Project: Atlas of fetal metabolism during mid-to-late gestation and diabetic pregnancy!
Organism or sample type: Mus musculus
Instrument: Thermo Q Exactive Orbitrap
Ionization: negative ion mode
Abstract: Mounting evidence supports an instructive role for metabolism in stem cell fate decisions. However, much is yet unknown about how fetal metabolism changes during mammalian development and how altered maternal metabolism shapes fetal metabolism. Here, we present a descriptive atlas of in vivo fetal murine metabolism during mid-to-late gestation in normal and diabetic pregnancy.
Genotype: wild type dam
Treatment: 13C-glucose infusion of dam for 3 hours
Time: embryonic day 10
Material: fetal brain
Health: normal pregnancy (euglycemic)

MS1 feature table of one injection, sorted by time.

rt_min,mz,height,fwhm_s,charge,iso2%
8.89,135.9437,1.2e5,70,-,-
8.89,78.9536,5.5e4,27,-,-
8.89,404.0524,3.4e4,26,-,-
8.94,194.9105,3.0e5,16,-,-
8.94,194.9955,1.8e5,26,-,-
8.94,78.9393,1.7e5,27,-,-
8.94,78.9650,1.6e5,16,-,-
8.94,335.9649,1.6e5,16,-,-
8.94,182.0085,1.3e5,36,-,-
8.94,136.9482,1.1e5,33,-,-
8.94,138.0182,1.0e5,50,-,-
8.94,216.9149,1.0e5,23,-,-
8.94,490.8802,9.8e4,30,-,-
8.94,292.9496,9.1e4,30,-,-
8.94,938.2834,8.0e4,23,-,-
8.94,390.6969,7.7e4,27,-,-
8.94,229.0110,7.4e4,30,-,-
8.94,78.9609,7.2e4,13,-,-
8.94,176.9198,7.2e4,16,-,-
8.94,978.7589,6.9e4,23,-,-
8.94,280.0349,6.5e4,23,-,-
8.94,232.8928,5.5e4,27,-,-
8.94,523.9974,4.7e4,16,-,-
8.94,537.7471,3.7e4,13,-,-
8.99,308.0567,2.4e5,30,-,-
8.99,97.9723,2.4e5,20,-,-
8.99,333.0587,1.7e5,19,-,-
8.99,398.8851,1.6e5,30,-,-
8.99,73.2307,1.6e5,19,-,-
8.99,889.2964,1.4e5,20,-,-
8.99,220.8831,1.3e5,20,-,-
8.99,412.8686,1.2e5,78,-,-
8.99,183.0278,1.1e5,97,-,-
8.99,136.9608,1.1e5,34,-,-
8.99,198.9168,1.0e5,91,-,-
8.99,322.0440,7.8e4,19,-,-
8.99,79.9648,7.7e4,16,-,-
8.99,391.1028,7.1e4,27,-,-
8.99,406.0333,6.1e4,84,-,-
8.99,129.0373,4.4e4,63,-,-
9.04,84.0077,3.2e5,290,-,-
9.04,96.9742,3.0e5,23,-,-
9.04,782.8064,2.9e5,27,-,-
9.04,140.9160,2.9e5,20,-,-
9.04,194.9634,2.5e5,16,-,-
9.04,840.3075,2.5e5,20,-,-
9.04,791.3192,2.3e5,23,-,-
9.04,292.8727,2.3e5,20,-,-
9.04,78.9761,2.3e5,20,-,-
9.04,176.9067,2.2e5,16,-,-
9.04,78.9654,2.1e5,17,-,-
9.04,880.7831,2.0e5,20,-,-
9.04,176.9113,1.7e5,20,-,-
9.04,78.9385,1.7e5,30,-,-
9.04,176.9283,1.7e5,20,-,-
9.04,176.9411,1.7e5,16,-,-
9.04,238.8936,1.7e5,20,-,-
9.04,292.9896,1.6e5,19,-,-
9.04,176.9664,1.4e5,16,-,-
9.04,292.8507,1.0e5,20,-,-
9.04,152.9257,9.7e4,40,-,-
9.04,277.0322,9.6e4,20,-,-
9.04,292.9551,9.6e4,16,-,-
9.04,182.8957,8.6e4,56,-,-
9.04,132.9449,8.5e4,20,-,-
9.04,182.9548,8.2e4,100,-,-
9.04,314.8922,8.1e4,23,-,-
9.04,80.9622,7.9e4,33,-,-
9.04,510.8425,7.4e4,20,-,-
9.04,390.9254,7.2e4,30,-,-
9.04,300.8495,6.9e4,23,-,-
9.04,588.8566,6.3e4,23,-,-
9.04,78.9670,6.2e4,10,-,-
9.04,252.0386,5.2e4,30,-,-
9.04,112.9596,5.0e4,552,-,-
9.04,184.8922,4.2e4,45,-,-
9.04,239.0590,3.8e4,435,-,-
9.10,118.9501,2.4e5,43,-,-
9.10,496.8617,1.8e5,34,-,-
9.10,742.3309,9.7e4,23,-,-
9.10,122.9054,8.9e4,23,-,-
9.10,634.7434,7.2e4,20,-,-
9.10,318.8600,5.7e4,23,-,-
9.10,543.0287,5.4e4,14,-,-
9.10,167.0009,5.2e4,20,-,-
9.10,398.8259,4.7e4,23,-,-
9.10,140.9754,3.8e4,26,-,-
9.10,152.9945,3.8e4,30,-,-
9.10,316.8679,3.4e4,34,-,-
9.10,184.8932,3.2e4,108,-,-
9.16,133.0539,1.9e5,21,-,-
9.16,133.0076,1.2e5,27,-,-
9.16,133.0294,1.1e5,27,-,-
9.16,132.9963,9.4e4,21,-,-
9.16,180.9510,6.0e4,98,-,-
9.16,732.7206,5.7e4,30,-,-
9.16,415.8448,4.0e4,40,-,-
9.16,161.0443,3.4e4,75,-,-
9.16,177.0028,3.3e4,17,-,-
9.22,259.0217,1.7e5,27,-,-
9.22,200.9851,1.3e5,24,-,-
9.22,71.0124,1.1e5,27,-,-
9.22,182.8985,1.0e5,86,-,-
9.22,495.8653,5.7e4,34,-,-
9.22,105.0178,5.6e4,47,-,-
9.22,397.8889,3.2e4,18,-,-
9.22,154.0860,2.9e4,417,-,-
9.22,91.0298,2.4e4,103,-,-
9.22,88.0026,2.2e4,117,-,-
9.22,129.9988,2.0e4,44,-,-
9.28,367.9536,1.3e5,18,-,-
9.28,706.8123,1.2e5,34,-,-
9.28,480.9807,1.1e5,21,-,-
9.28,356.9987,1.1e5,30,-,-
9.28,806.7518,6.8e4,34,-,-
9.28,804.7881,6.6e4,24,-,-
9.28,904.7283,6.3e4,34,-,-
9.28,238.9765,6.0e4,18,-,-
9.28,131.0336,5.9e4,28,-,-
9.28,708.7749,4.8e4,14,-,-
9.28,902.7620,3.7e4,17,-,-
9.28,74.0233,3.2e4,72,-,-
9.28,118.0124,3.1e4,14,-,-
9.28,262.9957,2.8e4,14,-,-
9.28,171.0764,2.8e4,48,-,-
9.28,133.0032,2.2e4,14,-,-
9.33,608.8357,2.3e5,24,-,-
9.33,190.9506,1.5e5,17,-,-
9.33,182.9546,8.0e4,99,-,-
9.33,288.9279,7.9e4,17,-,-
9.33,338.9876,5.8e4,14,-,-
9.33,137.9392,4.6e4,70,-,-
9.33,652.7540,4.5e4,40,-,-
9.33,303.0114,4.3e4,14,-,-
9.33,730.7557,4.0e4,17,-,-
9.33,366.9495,3.5e4,14,-,-
9.33,722.7787,3.4e4,17,-,-
9.33,374.9466,3.3e4,24,-,-
9.33,292.0425,3.2e4,14,-,-
9.33,187.0964,1.6e4,127,-,-
9.39,432.8553,1.5e5,37,-,-
9.39,289.0326,1.5e5,24,1,21
9.39,189.0505,1.1e5,21,-,-
9.39,632.7805,9.0e4,28,-,-
9.39,387.0092,7.5e4,21,-,-
9.39,601.9863,6.9e4,47,-,-
9.39,198.0034,6.7e4,24,-,-
9.39,624.8003,6.3e4,44,-,-
9.39,591.9757,6.3e4,14,-,-
9.39,493.9988,5.5e4,20,-,-
9.39,428.8560,5.5e4,44,-,-
9.39,630.8179,4.8e4,27,-,-
9.39,458.8520,4.4e4,30,-,-
9.39,828.7325,4.1e4,17,-,-
9.39,526.8263,3.6e4,34,-,-
9.39,728.7936,3.2e4,13,-,-
9.39,330.8786,3.1e4,72,-,-
9.39,157.0493,2.7e4,428,-,-
9.39,349.0215,2.3e4,13,-,-
9.39,85.0030,2.1e4,134,-,-
9.39,94.9895,2.1e4,85,-,-
9.39,185.0806,2.0e4,200,-,-
9.39,89.0414,1.7e4,417,-,-
9.45,377.0119,2.1e5,20,1,23
9.45,402.9675,1.9e5,20,-,-
9.45,423.0215,1.2e5,17,-,-
9.45,534.8029,7.8e4,51,-,-
9.45,504.0101,6.7e4,54,-,-
9.45,312.9768,6.5e4,17,-,-
9.45,356.9540,6.1e4,17,-,-
9.45,258.9772,6.1e4,20,-,-
9.45,380.0220,5.2e4,17,-,-
9.45,410.9533,4.5e4,17,-,-
9.45,500.9445,3.9e4,14,-,-
9.45,134.9867,3.9e4,30,-,-
9.45,206.9350,3.1e4,20,-,-
9.45,689.9519,2.9e4,14,-,-
9.45,105.0543,2.4e4,420,-,-
9.45,572.7880,2.4e4,24,-,-
9.45,207.0223,2.3e4,13,-,-
9.45,307.0794,1.5e4,61,-,-
9.50,568.0562,3.0e5,20,1,-
9.50,314.0182,2.7e5,27,1,-
9.50,570.0630,1.8e5,20,-,-
9.50,280.9811,1.4e5,20,-,-
9.50,184.0005,9.9e4,17,-,-
9.50,182.9957,9.1e4,20,-,-
9.50,293.9685,7.8e4,20,-,-
9.50,282.0196,6.1e4,24,2,-
9.50,532.8417,4.7e4,48,-,-
9.50,411.9946,4.2e4,17,-,-
9.50,466.9986,4.1e4,13,-,-
9.50,298.0456,4.1e4,24,-,-
9.50,289.1149,3.8e4,17,-,-
9.50,524.8894,3.1e4,27,-,-
9.50,663.0231,3.0e4,17,-,-
9.50,178.9022,2.7e4,65,-,-
9.50,281.9779,2.7e4,13,-,-
9.50,576.0828,2.4e4,13,-,-
9.50,396.0199,2.3e4,37,-,-
9.50,285.0298,2.1e4,13,-,-
9.56,139.0135,2.9e5,20,-,-
9.56,196.8937,2.6e5,27,-,-
9.56,404.0130,1.5e5,17,-,-
9.56,124.0060,1.3e5,24,-,-
9.56,415.0358,1.3e5,20,-,-
9.56,181.0132,1.3e5,20,-,-
9.56,391.0259,8.4e4,20,-,-
9.56,426.9129,7.7e4,30,-,-
9.56,152.0009,6.7e4,20,-,-
9.56,304.9816,6.7e4,37,-,-
9.56,135.0701,4.4e4,30,-,-
9.56,296.0075,3.6e4,88,-,-
9.56,207.0933,3.4e4,30,-,-
9.56,264.9802,3.3e4,20,-,-
9.56,197.8938,3.1e4,27,-,-
9.56,474.8113,2.7e4,44,-,-
9.56,203.0187,2.7e4,13,-,-
9.56,95.0236,2.6e4,20,-,-
9.56,283.0228,2.3e4,13,-,-
9.56,178.8832,2.1e4,27,-,-
9.56,598.9472,1.7e4,13,-,-
9.56,250.8557,1.5e4,40,-,-
9.62,603.9641,3.0e5,23,1,14
9.62,508.9970,2.1e5,23,1,-
9.62,426.0216,1.9e5,23,1,-
9.62,511.0037,1.3e5,20,1,-
9.62,500.9707,1.1e5,20,1,-
9.62,723.9112,9.4e4,27,1,-
9.62,701.9408,7.9e4,20,-,-
9.62,530.9666,6.3e4,20,1,-
9.62,406.0041,6.0e4,20,-,-
9.62,319.0427,5.9e4,30,-,-
9.62,425.0799,5.2e4,17,-,-
9.62,201.9804,5.0e4,20,-,-
9.62,264.4732,4.8e4,20,-,-
9.62,252.4901,4.7e4,13,-,-
9.62,328.9364,4.6e4,27,-,-
9.62,821.8899,4.0e4,20,-,-
9.62,135.0115,3.9e4,37,-,-
9.62,536.0675,3.7e4,13,-,-
9.62,197.0193,3.6e4,20,-,-
9.62,407.0077,3.6e4,17,-,-
9.62,135.0464,3.4e4,30,-,-
9.62,408.0108,3.3e4,20,-,-
9.62,232.9788,2.9e4,54,-,-
9.62,135.0231,2.6e4,24,-,-
9.62,919.8669,2.5e4,17,-,-
9.62,641.9109,2.1e4,20,-,-
9.62,207.0054,2.1e4,27,-,-
9.62,739.8889,2.0e4,17,-,-
9.62,79.9556,1.5e4,27,-,-
9.62,220.1461,1.4e4,403,-,-
9.67,362.0501,1.6e5,20,1,15
9.67,625.9339,9.1e4,27,1,28
9.67,532.9739,3.3e4,20,-,-
9.67,417.0195,3.2e4,30,-,-
9.67,745.8925,2.7e4,27,-,-
9.67,364.9574,2.5e4,27,-,-
9.67,308.9776,2.5e4,17,-,-
9.67,460.0267,2.4e4,13,-,-
9.67,390.9538,2.2e4,27,-,-
9.67,276.9802,2.2e4,17,-,-
9.67,182.9467,2.1e4,152,-,-
9.67,182.0198,1.9e4,17,-,-
9.67,164.9850,1.9e4,13,-,-
9.67,545.9666,1.8e4,23,-,-
9.67,138.0295,1.7e4,13,-,-
9.67,365.0599,1.5e4,13,-,-
9.67,312.4633,1.5e4,17,-,-
9.73,273.0125,3.0e5,20,-,-
9.73,177.0417,1.7e5,20,-,-
9.73,352.8894,1.5e5,44,-,-
9.73,370.9890,1.2e5,17,1,18
9.73,274.0159,1.0e5,20,-,-
9.73,346.9469,7.0e4,30,-,-
9.73,742.0672,5.6e4,20,-,-
9.73,275.0193,5.1e4,20,-,-
9.73,178.0451,4.7e4,20,-,-
9.73,332.9791,3.8e4,17,-,-
9.73,222.0071,2.9e4,13,-,-
9.73,339.0354,2.0e4,24,-,-
9.79,356.9987,2.5e5,20,1,21
9.79,265.0421,1.5e5,20,-,-
9.79,236.9019,1.2e5,51,-,-
9.79,241.0589,1.2e5,27,-,-
9.79,262.0320,1.1e5,20,1,-
9.79,198.9874,1.1e5,20,-,-
9.79,363.0188,7.5e4,20,-,-
9.79,393.0069,7.0e4,17,-,-
9.79,454.9752,6.1e4,17,-,-
9.79,360.0087,5.0e4,17,-,-
9.79,358.8862,3.0e4,47,-,-
9.79,154.9972,2.9e4,23,-,-
9.79,285.9722,2.9e4,24,-,-
9.79,182.9740,2.8e4,414,-,-
9.79,647.9139,2.6e4,30,-,-
9.79,378.8860,2.4e4,47,-,-
9.79,273.0033,2.4e4,20,-,-
9.79,378.9806,1.7e4,17,-,-
9.79,182.9498,1.7e4,65,-,-
9.84,187.9946,1.1e5,27,-,-
9.84,282.9620,8.8e4,24,-,-
9.84,394.8453,8.3e4,41,-,-
9.84,230.9960,4.9e4,20,-,-
9.84,225.0144,4.7e4,27,-,-
9.84,155.0085,2.8e4,17,-,-
9.84,262.9624,2.7e4,21,-,-
9.84,342.9283,2.4e4,21,-,-
9.84,274.8718,1.7e4,20,-,-
9.90,274.1405,8.3e4,21,-,-
9.90,454.8375,5.6e4,51,-,-
9.90,255.9122,4.2e4,47,-,-
9.90,256.9093,3.3e4,44,-,-
9.90,302.1466,3.0e4,13,-,-
9.90,151.0365,2.9e4,14,-,-
9.90,349.0535,2.7e4,27,-,-
9.90,194.9732,2.7e4,30,-,-
9.90,215.0553,2.5e4,34,-,-
9.90,372.1169,2.0e4,13,-,-
9.90,315.8788,1.9e4,20,-,-
9.90,450.8265,1.8e4,27,-,-
9.90,165.0293,1.4e4,14,-,-
9.95,285.0724,1.4e5,17,-,-
9.95,154.9738,1.3e5,17,-,-
9.95,118.9972,8.7e4,24,-,-
9.95,182.9882,8.7e4,59,-,-
9.95,326.9800,7.6e4,17,-,-
9.95,461.0262,6.7e4,20,-,-
9.95,149.0078,5.4e4,24,-,-
9.95,252.9514,4.3e4,14,-,-
9.95,443.0156,3.7e4,14,-,-
9.95,136.0140,3.1e4,20,-,-
9.95,281.0695,2.9e4,14,-,-
9.95,195.0501,2.5e4,65,-,-
9.95,194.9145,2.2e4,24,-,-
9.95,134.9241,2.1e4,163,-,-
9.95,428.8450,2.1e4,44,-,-
9.95,296.8685,1.8e4,21,-,-
9.95,280.9092,1.8e4,47,-,-
9.95,396.8533,1.6e4,24,-,-
9.95,200.9425,1.5e4,41,-,-
9.95,224.0193,1.4e4,14,-,-
9.95,532.8250,1.4e4,17,-,-
9.95,114.0183,1.2e4,211,-,-
10.01,314.8796,1.6e5,34,-,-
10.01,288.0833,1.5e5,21,-,-
10.01,182.9347,1.1e5,58,-,-
10.01,402.0100,9.4e4,21,-,-
10.01,336.8866,8.5e4,44,-,-
10.01,201.1348,7.4e4,21,-,-
10.01,434.8632,6.6e4,51,-,-
10.01,272.9234,6.4e4,41,-,-
10.01,238.9097,5.6e4,38,-,-
10.01,356.8608,5.3e4,48,-,-
10.01,332.8898,4.3e4,34,-,-
10.01,145.0129,4.1e4,21,-,-
10.01,276.8947,3.9e4,44,-,-
10.01,330.8698,3.3e4,61,-,-
10.01,184.9321,3.3e4,82,-,-
10.01,254.8750,2.8e4,125,-,-
10.01,428.0153,2.7e4,34,-,-
10.01,294.9051,2.7e4,34,-,-
10.01,175.9454,2.5e4,48,-,-
10.01,335.1008,2.4e4,27,-,-
10.01,386.0601,2.2e4,17,-,-
10.01,234.9256,2.0e4,128,-,-
10.01,256.9170,1.9e4,31,-,-
10.01,278.9200,1.9e4,31,-,-
10.01,456.8460,1.9e4,21,-,-
10.01,374.8455,1.7e4,17,-,-
10.01,525.9926,1.7e4,34,-,-
10.01,392.8568,1.7e4,24,-,-
10.01,252.0385,1.7e4,41,-,-
10.01,574.7965,1.6e4,14,-,-
10.01,316.8758,1.4e4,17,-,-
10.01,156.9350,1.1e4,34,-,-
10.01,185.1537,1.1e4,380,-,-
10.07,190.0347,2.7e5,17,-,-
10.07,146.0445,2.3e5,17,-,-
10.07,252.9237,1.8e5,24,-,-
10.07,168.9800,1.1e5,21,-,-
10.07,338.0657,8.6e4,17,-,-
10.07,182.0085,7.7e4,24,-,-
10.07,234.9130,6.6e4,27,-,-
10.07,330.9009,6.3e4,21,-,-
10.07,220.8989,4.0e4,34,-,-
10.07,307.1505,3.8e4,31,-,-
10.07,312.8905,3.7e4,21,-,-
10.07,232.9016,3.4e4,58,-,-
10.07,350.9003,3.1e4,31,-,-
10.07,196.9281,3.0e4,38,-,-
10.07,434.8503,2.8e4,37,-,-
10.07,348.9131,2.8e4,34,-,-
10.07,260.8918,2.7e4,34,-,-
10.07,238.8973,2.7e4,38,-,-
10.07,224.9152,2.5e4,31,-,-
10.07,352.8512,2.1e4,69,-,-
10.07,217.0710,1.8e4,14,-,-
10.07,210.9909,1.8e4,14,-,-
